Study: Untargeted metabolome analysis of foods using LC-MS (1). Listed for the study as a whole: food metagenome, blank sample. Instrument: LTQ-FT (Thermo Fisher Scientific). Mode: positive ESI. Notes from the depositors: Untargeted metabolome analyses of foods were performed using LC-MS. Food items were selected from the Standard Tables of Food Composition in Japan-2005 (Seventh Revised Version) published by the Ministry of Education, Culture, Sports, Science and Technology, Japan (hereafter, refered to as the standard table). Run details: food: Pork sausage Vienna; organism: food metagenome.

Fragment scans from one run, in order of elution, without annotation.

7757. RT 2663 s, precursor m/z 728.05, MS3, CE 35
282.0172 / 9
333.1565 / 15
474.5714 / 21
524.8610 / 15
545.4456 / 7
552.5336 / 11
575.7031 / 5
615.5565 / 11
649.6282 / 26
660.5759 / 25
666.1496 / 5
671.6906 / 70
687.0516 / 16
695.3517 / 22
712.9149 / 34
714.4648 / 6
715.4937 / 22
718.2603 / 100

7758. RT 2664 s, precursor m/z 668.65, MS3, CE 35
343.4065 / 24
637.3564 / 100
650.2955 / 58
653.5467 / 71

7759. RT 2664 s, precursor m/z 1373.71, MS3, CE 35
604.4563 / 59
767.5743 / 100
880.6094 / 10
935.6204 / 23
968.2141 / 6
1029.9429 / 10
1060.0325 / 22
1173.7788 / 49
1195.6465 / 16
1355.4604 / 11

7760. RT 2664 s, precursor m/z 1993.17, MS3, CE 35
1808.9160 / 32
1870.7791 / 7
1884.1785 / 12
1889.0027 / 100
1921.5554 / 11
1922.9275 / 37
1924.7346 / 17
1936.1663 / 81
1941.6125 / 16
1946.7581 / 87
1961.1267 / 32
1966.6670 / 9
1967.4084 / 52
1970.2947 / 29
1971.1951 / 11
1973.2502 / 9
1982.9548 / 9
1985.5085 / 32

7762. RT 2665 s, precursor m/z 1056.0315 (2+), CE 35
465.2893 / 16
738.4214 / 55
956.7571 / 45
965.7145 / 60
1274.7980 / 19
1373.6348 / 88
1374.7743 / 45
1488.6791 / 23
1504.8135 / 28
1505.8286 / 17
1646.8475 / 46
1647.8733 / 30
1733.8409 / 100
1734.7908 / 44
1888.9261 / 18
1894.4711 / 41
1970.0251 / 21
1976.9218 / 33

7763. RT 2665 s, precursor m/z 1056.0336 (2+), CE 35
738.4968 / 25
767.8765 / 13
956.4880 / 34
965.6377 / 19
1038.1188 / 12
1373.7157 / 73
1488.7174 / 15
1504.6395 / 18
1646.6859 / 33
1716.0237 / 12
1733.8229 / 100
1792.1024 / 13
1871.1117 / 57
1933.8567 / 18
1936.7032 / 15
1944.9636 / 16
1959.2089 / 28
1973.7673 / 44

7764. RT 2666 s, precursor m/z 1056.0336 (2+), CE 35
739.1980 / 7
867.9320 / 8
948.2517 / 8
966.1458 / 17
1038.8250 / 6
1373.7102 / 8
1374.7235 / 10
1375.5809 / 6
1647.8713 / 10
1734.8967 / 19
1829.3660 / 14
1917.3375 / 13
1918.6864 / 5
1951.5720 / 14
1976.1957 / 100
1979.7225 / 12
1980.4543 / 6
1991.9314 / 6

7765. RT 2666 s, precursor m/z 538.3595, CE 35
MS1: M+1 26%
310.1387 / 16
395.2852 / 27
423.3051 / 100

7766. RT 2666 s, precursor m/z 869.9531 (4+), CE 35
833.5007 / 10
959.1835 / 11
1024.2087 / 13
1030.2358 / 9
1111.0686 / 9
1487.7184 / 12
1544.5909 / 17
1829.3549 / 18
1875.0291 / 50
1899.3793 / 17
1939.3575 / 13
1959.7133 / 13
1963.6536 / 12
1965.6935 / 100
1972.5037 / 12
1975.6237 / 16
1990.6165 / 11
1996.5846 / 15

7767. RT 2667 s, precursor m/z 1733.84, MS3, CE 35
507.5735 / 25
691.7449 / 57
1514.8761 / 18
1554.8685 / 100
1661.6304 / 15
1689.3429 / 32
1721.8750 / 18

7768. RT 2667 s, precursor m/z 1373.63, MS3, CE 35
514.6924 / 30
882.7781 / 88
900.1042 / 100
963.8821 / 88
1355.7355 / 69

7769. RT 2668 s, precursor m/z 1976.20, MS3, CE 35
1821.3562 / 25
1847.9131 / 30
1863.7693 / 25
1865.0571 / 7
1873.3030 / 7
1902.0317 / 6
1921.5093 / 6
1930.7341 / 14
1933.9990 / 7
1941.9624 / 83
1947.3743 / 14
1955.2380 / 79
1956.8564 / 6
1957.7761 / 8
1965.4189 / 14
1967.4204 / 100
1969.0693 / 22
1972.1023 / 39

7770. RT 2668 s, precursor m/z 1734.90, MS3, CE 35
656.3225 / 14
745.3035 / 12
769.5098 / 14
933.5497 / 33
1128.0112 / 42
1146.4814 / 49
1583.1360 / 8
1605.0559 / 32
1606.7578 / 18
1687.3986 / 25
1698.0170 / 17
1698.7728 / 100

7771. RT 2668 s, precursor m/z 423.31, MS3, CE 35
197.0281 / 8
292.3636 / 9
310.0587 / 54
352.1581 / 3
395.2900 / 100

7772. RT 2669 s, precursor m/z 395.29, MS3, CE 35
196.9711 / 3
251.0858 / 7
265.2162 / 6
279.2479 / 4
281.2495 / 5
282.3788 / 5
298.2471 / 4
310.2289 / 100
378.3156 / 20

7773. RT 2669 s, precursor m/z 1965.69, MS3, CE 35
1610.2153 / 5
1819.0139 / 6
1838.4390 / 12
1849.3584 / 7
1870.9170 / 5
1889.6074 / 5
1896.1958 / 11
1899.7136 / 31
1906.2480 / 10
1909.3440 / 23
1914.7173 / 36
1918.5686 / 20
1927.0115 / 8
1931.4255 / 34
1956.0586 / 100
1960.5393 / 7
1962.6704 / 44
1963.3123 / 6

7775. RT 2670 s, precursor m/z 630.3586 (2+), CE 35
438.0765 / 6
494.5612 / 100
499.5966 / 5
508.6488 / 7
550.8136 / 9
551.5549 / 5
565.1274 / 11
574.1258 / 53
576.4381 / 6
599.7465 / 16
608.6524 / 12
612.6773 / 5
621.5956 / 46
667.4023 / 21
911.6450 / 7
980.5584 / 10
998.6492 / 9
999.6579 / 6

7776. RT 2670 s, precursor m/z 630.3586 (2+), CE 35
438.2532 / 7
494.6136 / 100
495.4831 / 10
508.5120 / 14
551.2328 / 18
565.1879 / 20
574.1081 / 63
575.0708 / 9
576.4631 / 8
599.6630 / 12
608.7013 / 16
612.6677 / 7
621.6912 / 50
667.4146 / 24
668.4241 / 7
911.5190 / 7
998.5526 / 8
999.5312 / 5

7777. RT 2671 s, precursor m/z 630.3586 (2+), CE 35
438.2627 / 6
494.7887 / 100
495.5750 / 20
508.7858 / 5
551.2943 / 10
564.8029 / 6
565.5302 / 10
574.2954 / 52
575.0872 / 14
600.1193 / 10
609.1216 / 11
613.0662 / 8
621.8576 / 29
622.5222 / 10
667.3721 / 14
668.4169 / 11
981.5317 / 5
999.6313 / 5

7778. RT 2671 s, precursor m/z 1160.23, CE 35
843.9993 / 33
961.4910 / 43
963.4884 / 56
970.6183 / 45
986.7864 / 40
993.9266 / 39
1016.3313 / 100
1031.4998 / 40
1036.8938 / 43
1072.0591 / 56
1100.5022 / 54
1107.3138 / 53
1119.7310 / 53
1125.2825 / 38
1139.3055 / 44
1142.1013 / 67
1144.0419 / 46
1147.3954 / 32

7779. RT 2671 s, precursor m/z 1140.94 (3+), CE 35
1078.2128 / 17
1091.9552 / 20
1121.7864 / 27
1246.8365 / 20
1384.6650 / 25
1459.3710 / 24
1460.0791 / 19
1507.1591 / 35
1516.0118 / 67
1516.9275 / 19
1579.7529 / 18
1580.6093 / 31
1921.4001 / 31
1947.8221 / 100
1957.5526 / 70
1964.1671 / 50
1972.3053 / 16
1980.1273 / 24

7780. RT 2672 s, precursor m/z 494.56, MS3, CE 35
314.9597 / 13
328.8986 / 7
346.8262 / 6
355.1516 / 13
372.3325 / 27
381.4330 / 17
394.7224 / 20
395.6658 / 14
397.3687 / 9
406.3866 / 21
414.9902 / 9
420.3815 / 22
429.3188 / 14
437.9668 / 93
462.9329 / 8
464.9706 / 15
479.4259 / 29
486.0134 / 100

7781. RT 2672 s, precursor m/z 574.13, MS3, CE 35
211.3705 / 7
277.9106 / 11
381.6960 / 22
395.2488 / 7
413.3580 / 5
437.9008 / 34
451.4506 / 9
463.3212 / 3
474.2477 / 9
494.4951 / 3
500.5561 / 4
517.6753 / 100
543.1417 / 8
555.8456 / 16
556.5601 / 14
565.0373 / 41

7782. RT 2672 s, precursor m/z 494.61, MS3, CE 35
328.6761 / 11
349.8578 / 13
358.1896 / 10
363.9829 / 11
370.8706 / 5
372.3589 / 7
372.9870 / 5
381.3898 / 6
395.3011 / 8
397.3120 / 6
415.2054 / 11
420.2630 / 9
428.8428 / 26
429.4731 / 6
438.0740 / 100
450.3518 / 6
485.7666 / 56
486.4855 / 35

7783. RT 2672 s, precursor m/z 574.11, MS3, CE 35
217.1926 / 4
381.2713 / 11
406.9052 / 7
428.9404 / 10
437.9890 / 77
438.7170 / 25
450.9232 / 3
463.4180 / 7
493.3185 / 4
496.5866 / 3
508.5210 / 16
517.5788 / 100
518.4389 / 9
543.2060 / 6
547.4167 / 5
556.5723 / 5
565.0415 / 40
565.8908 / 22

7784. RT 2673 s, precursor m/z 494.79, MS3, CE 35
245.8689 / 10
338.3855 / 12
358.4114 / 10
363.5704 / 10
372.5182 / 24
381.7535 / 13
395.5021 / 11
397.6091 / 23
412.2765 / 10
415.5476 / 14
420.6344 / 23
428.7332 / 25
429.5513 / 31
438.0287 / 36
438.7020 / 81
485.3066 / 10
486.1870 / 100
487.0638 / 25

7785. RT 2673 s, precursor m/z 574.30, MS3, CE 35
192.7096 / 4
217.9237 / 6
293.8817 / 7
381.6070 / 18
428.7829 / 11
438.0212 / 57
451.4230 / 5
494.1924 / 12
494.9780 / 5
499.4687 / 10
508.9752 / 33
517.5726 / 100
518.5140 / 18
543.2683 / 26
544.2423 / 7
552.3592 / 18
553.4647 / 18
565.7066 / 50

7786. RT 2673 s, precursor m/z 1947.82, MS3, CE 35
1528.0950 / 13
1681.8887 / 8
1697.5823 / 8
1736.2461 / 19
1802.0303 / 12
1817.9556 / 12
1833.2837 / 7
1835.0405 / 6
1864.7808 / 5
1866.6680 / 22
1874.4761 / 100
1883.1113 / 29
1897.4163 / 22
1903.3242 / 28
1911.7651 / 32
1924.5632 / 12
1927.2168 / 9
1939.5576 / 37

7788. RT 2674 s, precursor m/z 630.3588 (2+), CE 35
438.1180 / 5
485.7291 / 5
494.5773 / 100
508.4794 / 6
551.1567 / 10
565.0120 / 11
574.1079 / 50
576.4280 / 8
599.6834 / 11
608.7337 / 14
612.7596 / 7
621.7780 / 38
667.4163 / 20
831.6335 / 4
911.5292 / 5
980.5754 / 7
998.4935 / 7
999.6188 / 4

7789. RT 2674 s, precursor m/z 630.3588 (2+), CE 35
429.3524 / 6
485.6570 / 7
494.6235 / 100
495.4699 / 15
508.5033 / 12
551.0507 / 7
564.9937 / 9
573.9329 / 43
574.6823 / 23
576.4368 / 7
599.8500 / 6
608.8010 / 13
621.5034 / 35
667.4009 / 18
668.3676 / 5
911.5906 / 10
980.5167 / 7
998.6293 / 12

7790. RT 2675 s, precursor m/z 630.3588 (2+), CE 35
438.0866 / 5
494.6251 / 100
495.5802 / 12
508.6131 / 6
551.0936 / 12
565.0943 / 12
573.9367 / 22
574.5638 / 33
576.4235 / 6
599.7525 / 11
608.6843 / 11
612.9007 / 8
621.4473 / 18
622.0576 / 29
667.4020 / 17
668.5016 / 8
980.5811 / 5
998.5855 / 6

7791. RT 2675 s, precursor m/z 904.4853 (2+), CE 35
528.4163 / 29
564.3909 / 21
799.5191 / 41
819.5292 / 24
820.8322 / 30
829.9511 / 21
830.6141 / 28
840.5168 / 18
848.0896 / 100
859.4174 / 17
932.5197 / 21
1060.5881 / 20
1131.5031 / 69
1244.6649 / 60
1314.7429 / 26
1385.6178 / 46
1386.7001 / 22
1597.7716 / 42

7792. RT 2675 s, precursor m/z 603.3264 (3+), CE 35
510.3984 / 2
524.1524 / 3
528.4609 / 3
530.0076 / 5
543.8040 / 2
547.7967 / 29
553.7895 / 22
566.5439 / 4
785.8261 / 2
790.6848 / 2
794.5126 / 5
799.6506 / 2
821.0950 / 3
821.8600 / 11
830.2430 / 100
831.2590 / 4
1131.6069 / 6
1789.1003 / 4

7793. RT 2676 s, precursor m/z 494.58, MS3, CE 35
255.2323 / 4
264.1302 / 6
328.7955 / 7
342.6875 / 7
358.4321 / 4
363.9433 / 8
372.3792 / 23
382.1246 / 5
385.3210 / 4
395.2624 / 4
412.0824 / 15
414.9943 / 11
420.3069 / 10
429.1184 / 28
437.8276 / 100
438.5253 / 37
477.5395 / 4
485.8491 / 85

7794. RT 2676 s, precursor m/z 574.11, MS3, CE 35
381.6166 / 10
429.7299 / 4
437.7625 / 30
438.5378 / 19
445.2756 / 5
450.9340 / 4
451.6769 / 4
463.7321 / 5
508.3941 / 13
509.1723 / 6
517.6280 / 100
518.3569 / 4
525.1524 / 5
543.8391 / 3
552.0873 / 5
556.4483 / 5
558.7083 / 4
565.0756 / 17

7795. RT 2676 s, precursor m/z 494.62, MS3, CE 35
245.1005 / 7
253.1786 / 6
268.2450 / 7
311.8057 / 11
314.9983 / 8
337.7863 / 6
364.0264 / 7
395.3647 / 9
397.5226 / 10
411.5608 / 9
414.5601 / 7
415.7141 / 5
420.3944 / 14
429.1306 / 23
430.0522 / 6
437.8560 / 100
438.6485 / 15
486.1547 / 85

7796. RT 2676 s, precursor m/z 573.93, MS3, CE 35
245.2213 / 6
287.5024 / 5
337.9269 / 4
370.7787 / 4
381.4675 / 9
428.3810 / 4
429.2467 / 7
438.0183 / 82
445.5025 / 4
450.7650 / 5
473.9492 / 12
508.5820 / 3
517.7171 / 100
518.5208 / 12
543.7597 / 12
562.4777 / 3
564.8483 / 15
565.6226 / 8

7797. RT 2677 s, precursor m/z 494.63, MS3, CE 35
253.1553 / 6
293.2413 / 9
329.1246 / 6
351.4015 / 12
355.0656 / 7
358.4502 / 10
372.7488 / 21
394.3969 / 12
395.2018 / 9
407.6483 / 10
414.9658 / 16
419.2208 / 7
429.5541 / 9
438.2668 / 100
438.9922 / 12
485.7350 / 21
486.3981 / 40
487.0187 / 14

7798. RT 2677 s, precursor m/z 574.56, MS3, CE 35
298.1781 / 5
381.3860 / 6
429.4932 / 12
438.3132 / 12
442.3528 / 5
463.6070 / 5
464.4117 / 6
465.5087 / 4
485.9601 / 6
495.7046 / 16
508.9868 / 8
517.9029 / 100
518.6434 / 6
543.4290 / 13
552.4703 / 19
553.1353 / 9
564.8594 / 16
565.7765 / 6

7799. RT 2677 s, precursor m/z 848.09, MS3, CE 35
301.3815 / 24
415.5296 / 19
492.4500 / 17
547.5904 / 21
583.1677 / 19
607.3907 / 17
656.4293 / 27
678.9686 / 27
720.3941 / 33
748.5707 / 20
764.9538 / 19
773.5952 / 21
791.6629 / 47
792.6786 / 18
819.5638 / 20
830.8325 / 27
838.8141 / 34
839.4389 / 100

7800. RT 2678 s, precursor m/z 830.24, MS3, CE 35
324.2538 / 13
409.0798 / 16
510.4655 / 63
528.3401 / 64
529.4830 / 15
607.2441 / 26
641.3444 / 33
687.3044 / 14
709.0562 / 23
712.5208 / 28
720.1920 / 29
773.3629 / 27
792.6104 / 20
800.4370 / 14
812.5170 / 28
815.8167 / 26
819.4548 / 100
820.5143 / 18

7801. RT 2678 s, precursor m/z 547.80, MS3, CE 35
320.5355 / 3
439.4290 / 2
453.8979 / 3
506.9053 / 4
510.1243 / 3
524.1782 / 100
524.9231 / 4
529.8386 / 2
532.5895 / 5
538.4643 / 3
539.3233 / 8

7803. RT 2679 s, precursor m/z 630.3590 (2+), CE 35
438.2900 / 8
485.9655 / 8
494.6321 / 100
508.6064 / 14
559.1408 / 8
565.1464 / 26
574.1373 / 70
576.3904 / 8
599.6927 / 23
608.5552 / 18
612.4340 / 9
621.4565 / 32
622.0703 / 19
667.4612 / 33
668.5756 / 8
911.5085 / 10
980.5476 / 9
998.6668 / 13

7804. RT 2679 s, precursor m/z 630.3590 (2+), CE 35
494.5823 / 100
495.4984 / 13
551.1099 / 14
564.8661 / 6
565.4952 / 9
574.1199 / 63
575.0001 / 11
576.3500 / 12
599.8343 / 16
608.6097 / 21
612.6336 / 9
621.4410 / 30
622.1924 / 23
667.4274 / 29
668.5482 / 8
911.5308 / 8
980.6636 / 7
998.6572 / 10

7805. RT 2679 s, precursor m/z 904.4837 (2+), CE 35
494.2387 / 36
564.4310 / 39
720.2098 / 25
780.6334 / 21
799.7457 / 77
821.7199 / 35
830.2097 / 61
847.9991 / 100
932.4614 / 33
947.4929 / 22
1131.6786 / 91
1132.6539 / 24
1244.6356 / 85
1245.6705 / 27
1314.7233 / 70
1385.7203 / 44
1597.7374 / 56
1598.8263 / 33

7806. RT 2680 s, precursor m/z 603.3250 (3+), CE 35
524.1067 / 5
529.9031 / 6
530.6255 / 3
547.6396 / 26
553.6271 / 39
566.3485 / 3
591.4606 / 3
785.5159 / 2
790.7654 / 3
794.6069 / 5
799.6569 / 2
821.2454 / 17
830.0302 / 100
833.5850 / 2
932.8003 / 2
1131.6340 / 4
1244.6161 / 3

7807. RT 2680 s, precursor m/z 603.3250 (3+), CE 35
524.0099 / 2
528.3636 / 3
529.9122 / 5
547.7283 / 29
553.7786 / 27
566.2794 / 2
785.6367 / 2
794.6171 / 8
821.2919 / 13
830.2171 / 100
833.3924 / 3
1131.5354 / 5

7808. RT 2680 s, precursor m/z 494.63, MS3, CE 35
255.1587 / 6
337.5492 / 9
343.0696 / 6
343.7922 / 7
354.8901 / 17
364.0490 / 7
372.2477 / 10
394.1006 / 7
408.0496 / 8
414.8037 / 36
420.1383 / 8
429.2325 / 23
437.8533 / 100
438.4615 / 37
439.0973 / 11
471.9736 / 6
485.7560 / 69
486.4929 / 10

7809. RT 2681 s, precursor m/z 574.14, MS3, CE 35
219.2903 / 5
235.9841 / 5
315.0491 / 4
392.1180 / 8
395.3956 / 5
429.6935 / 15
438.0023 / 36
463.3199 / 30
485.7358 / 17
493.9902 / 11
508.2950 / 7
517.4507 / 100
518.1025 / 33
542.9474 / 18
552.1701 / 33
558.6829 / 6
562.1022 / 5
565.5906 / 38

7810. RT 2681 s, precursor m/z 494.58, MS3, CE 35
254.1867 / 5
255.3387 / 9
341.2948 / 9
358.0655 / 8
381.3741 / 10
395.3477 / 5
397.2620 / 10
399.4172 / 8
415.1294 / 30
420.4030 / 9
429.0714 / 39
437.8578 / 100
438.4596 / 36
439.1144 / 8
471.7654 / 6
480.2846 / 7
485.7580 / 63
486.6457 / 12

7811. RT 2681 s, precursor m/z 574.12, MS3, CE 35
245.1295 / 15
342.8397 / 11
351.4503 / 4
391.4853 / 7
400.7080 / 5
438.0303 / 100
439.0900 / 16
456.2906 / 9
464.8221 / 5
508.4442 / 15
513.5217 / 6
517.4951 / 74
518.3368 / 35
543.0935 / 13
552.8764 / 21
556.4066 / 11
564.8906 / 51
565.7445 / 36

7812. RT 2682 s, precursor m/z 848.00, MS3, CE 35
353.0272 / 23
398.2842 / 24
462.2763 / 27
564.2674 / 41
660.6299 / 42
687.3573 / 34
707.4259 / 30
710.3207 / 22
733.9315 / 24
738.0189 / 24
764.6614 / 100
774.1387 / 29
782.6379 / 23
790.5704 / 43
819.4085 / 86
824.5966 / 25
838.9852 / 79
839.8484 / 91

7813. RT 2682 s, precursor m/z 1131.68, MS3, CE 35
400.4924 / 19
494.4435 / 10
607.3867 / 15
678.7808 / 10
692.6050 / 15
709.7899 / 12
751.3104 / 30
820.6650 / 10
822.4408 / 98
929.5497 / 10
930.7056 / 11
947.6086 / 62
1018.4106 / 40
1042.5708 / 24
1085.4014 / 10
1103.5181 / 46
1113.7024 / 100
1114.5151 / 58

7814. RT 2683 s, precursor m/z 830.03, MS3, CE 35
429.0295 / 8
493.3135 / 30
510.5842 / 31
528.4504 / 57
606.4136 / 25
701.0283 / 38
705.8990 / 27
712.5323 / 53
720.6000 / 28
771.5267 / 9
781.6841 / 32
805.7970 / 100
808.0259 / 19
811.8871 / 89
812.6425 / 21
815.6953 / 9
819.4305 / 68
822.9793 / 10

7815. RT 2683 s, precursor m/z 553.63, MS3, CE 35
397.4286 / 10
454.0074 / 6
520.7284 / 13
523.9868 / 44
524.7202 / 14
526.1041 / 4
530.1006 / 100
538.7283 / 27

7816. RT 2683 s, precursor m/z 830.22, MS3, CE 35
483.1710 / 11
510.3865 / 14
511.3221 / 17
528.4456 / 91
607.5573 / 11
623.9554 / 12
638.7041 / 22
641.3757 / 28
712.4347 / 12
720.3438 / 16
743.1817 / 11
765.5473 / 13
766.6249 / 14
773.6047 / 21
806.6771 / 20
812.6250 / 16
816.2873 / 20
819.4705 / 100

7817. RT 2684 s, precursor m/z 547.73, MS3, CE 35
439.4416 / 2
524.1345 / 100
525.3071 / 4

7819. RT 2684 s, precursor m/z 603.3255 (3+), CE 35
520.7935 / 2
524.1459 / 2
528.3991 / 3
530.3231 / 6
539.0443 / 2
547.7457 / 29
553.8094 / 27
790.8371 / 3
794.4840 / 5
795.1185 / 4
821.3392 / 11
830.1653 / 100
1131.6566 / 5

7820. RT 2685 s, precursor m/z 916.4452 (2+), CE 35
493.1983 / 21
583.3963 / 100
768.5610 / 11
812.9920 / 11
825.8631 / 38
853.4515 / 25
866.3884 / 23
898.4858 / 11
902.3284 / 14
966.1433 / 13
979.5493 / 32
1017.9548 / 10
1066.8013 / 19
1248.8289 / 11
1249.6851 / 76
1339.6869 / 51
1340.7450 / 16
1804.5087 / 12

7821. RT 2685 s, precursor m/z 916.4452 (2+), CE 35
493.3955 / 17
583.5177 / 100
584.5324 / 19
759.8095 / 14
768.5256 / 33
826.2427 / 22
853.4639 / 26
866.5125 / 15
898.8979 / 16
979.6285 / 56
980.5628 / 18
1066.5750 / 20
1068.5829 / 9
1153.5876 / 9
1249.5404 / 94
1250.6804 / 38
1339.7556 / 83
1340.8517 / 40

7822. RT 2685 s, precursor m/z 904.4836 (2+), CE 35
494.1932 / 30
528.4820 / 35
564.4547 / 26
720.4496 / 29
799.3779 / 27
821.0665 / 24
821.7495 / 34
830.0679 / 57
848.2182 / 100
932.5369 / 53
933.6287 / 27
1131.5825 / 87
1244.6372 / 47
1245.6423 / 30
1314.8229 / 67
1385.5907 / 27
1597.8929 / 43
1598.8818 / 25

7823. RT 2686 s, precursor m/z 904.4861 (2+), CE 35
528.4556 / 19
720.4667 / 15
772.1486 / 15
799.5547 / 22
819.5638 / 19
820.3344 / 14
821.2484 / 17
830.1108 / 27
839.5443 / 33
848.1804 / 100
932.4362 / 19
1131.6334 / 54
1244.7555 / 55
1314.6185 / 30
1385.7202 / 32
1597.8903 / 24
1598.9230 / 15
1741.0657 / 18

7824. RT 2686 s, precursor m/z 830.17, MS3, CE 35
415.8190 / 16
510.3901 / 67
528.4705 / 96
529.4570 / 14
623.6761 / 22
641.4084 / 38
642.6050 / 25
687.4908 / 22
709.4328 / 14
712.3600 / 33
763.1306 / 25
799.4885 / 25
805.5965 / 25
806.6834 / 22
808.3269 / 18
812.5229 / 17
816.2155 / 15
819.6068 / 100

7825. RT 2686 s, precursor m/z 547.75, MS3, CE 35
524.1400 / 100
524.8569 / 4
538.6061 / 3

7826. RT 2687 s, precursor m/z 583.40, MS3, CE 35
255.1331 / 3
439.9294 / 3
462.2957 / 4
468.3010 / 20
469.6108 / 3
470.4276 / 8
511.4662 / 3
537.2526 / 2
538.2755 / 7
539.5750 / 5
555.5301 / 100
565.4028 / 22
566.5825 / 3

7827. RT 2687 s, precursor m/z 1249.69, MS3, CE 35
470.1743 / 15
493.2447 / 16
585.1195 / 9
595.6204 / 11
711.4234 / 23
712.7780 / 22
721.4918 / 17
757.0804 / 39
757.7859 / 13
767.2921 / 16
829.0457 / 21
953.3868 / 46
1014.7848 / 13
1027.4668 / 34
1050.7930 / 11
1068.5294 / 100
1213.6274 / 24
1231.6216 / 45

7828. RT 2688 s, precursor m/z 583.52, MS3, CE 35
272.3961 / 2
286.4048 / 2
337.7471 / 3
355.3746 / 3
468.3820 / 32
469.4741 / 4
523.4808 / 3
537.3653 / 8
539.2559 / 11
555.4696 / 100
556.5980 / 5
565.4433 / 8
566.5082 / 9

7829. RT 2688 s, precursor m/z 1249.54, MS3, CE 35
493.3050 / 16
508.4527 / 22
582.2288 / 10
595.3993 / 10
654.0770 / 16
672.0143 / 11
694.5817 / 30
721.3301 / 9
722.4214 / 26
729.3423 / 25
757.7995 / 51
828.5244 / 13
836.3862 / 9
838.5469 / 20
853.5333 / 28
953.4611 / 14
1068.4800 / 100
1231.5933 / 51

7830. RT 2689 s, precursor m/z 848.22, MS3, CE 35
402.6221 / 12
529.5195 / 100
679.5215 / 48
720.7635 / 26
819.7280 / 31
827.9059 / 32

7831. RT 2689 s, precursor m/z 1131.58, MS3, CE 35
393.1881 / 47
605.6404 / 73
607.3965 / 22
684.4719 / 38
694.1995 / 20
702.4783 / 50
822.6934 / 33
901.7330 / 52
1000.9702 / 92
1014.6677 / 48
1018.2883 / 57
1042.5782 / 100
1113.5872 / 72
1114.8544 / 49

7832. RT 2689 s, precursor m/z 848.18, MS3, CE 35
314.2220 / 48
397.1926 / 21
415.3909 / 17
528.1819 / 12
529.5432 / 15
563.3356 / 9
564.6585 / 91
665.0234 / 10
707.8309 / 33
721.5137 / 19
765.1833 / 99
773.9850 / 20
774.6545 / 56
819.6163 / 31
831.2626 / 100
839.4511 / 20

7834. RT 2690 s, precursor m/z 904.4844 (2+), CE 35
494.2713 / 22
528.3846 / 27
564.3016 / 27
720.3109 / 21
799.7510 / 48
815.9809 / 21
819.4473 / 26
821.5995 / 21
830.3676 / 33
848.2669 / 100
1131.6306 / 45
1132.5488 / 20
1244.6472 / 69
1245.7886 / 23
1314.5565 / 39
1385.5328 / 22
1597.8872 / 27
1598.9637 / 26

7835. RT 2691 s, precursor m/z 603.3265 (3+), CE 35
530.2333 / 3
541.7298 / 3
547.6797 / 46
553.5897 / 33
554.5857 / 3
563.4956 / 3
584.8721 / 4
587.8599 / 3
639.7252 / 4
759.0735 / 4
790.6257 / 9
794.3443 / 6
821.3431 / 14
830.0322 / 100
832.9531 / 3
841.9201 / 3
1131.6387 / 7
1765.7581 / 8

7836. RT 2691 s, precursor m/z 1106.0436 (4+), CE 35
1207.6678 / 41
1307.4414 / 25
1339.3710 / 18
1344.7418 / 49
1425.5192 / 23
1622.3616 / 19
1813.6132 / 29
1921.8080 / 20
1937.0172 / 43
1938.5021 / 79
1942.1720 / 100
1946.5697 / 56
1971.6747 / 29
1974.1946 / 53
1975.4181 / 35
1987.9446 / 56
1988.8782 / 20
1996.3680 / 33
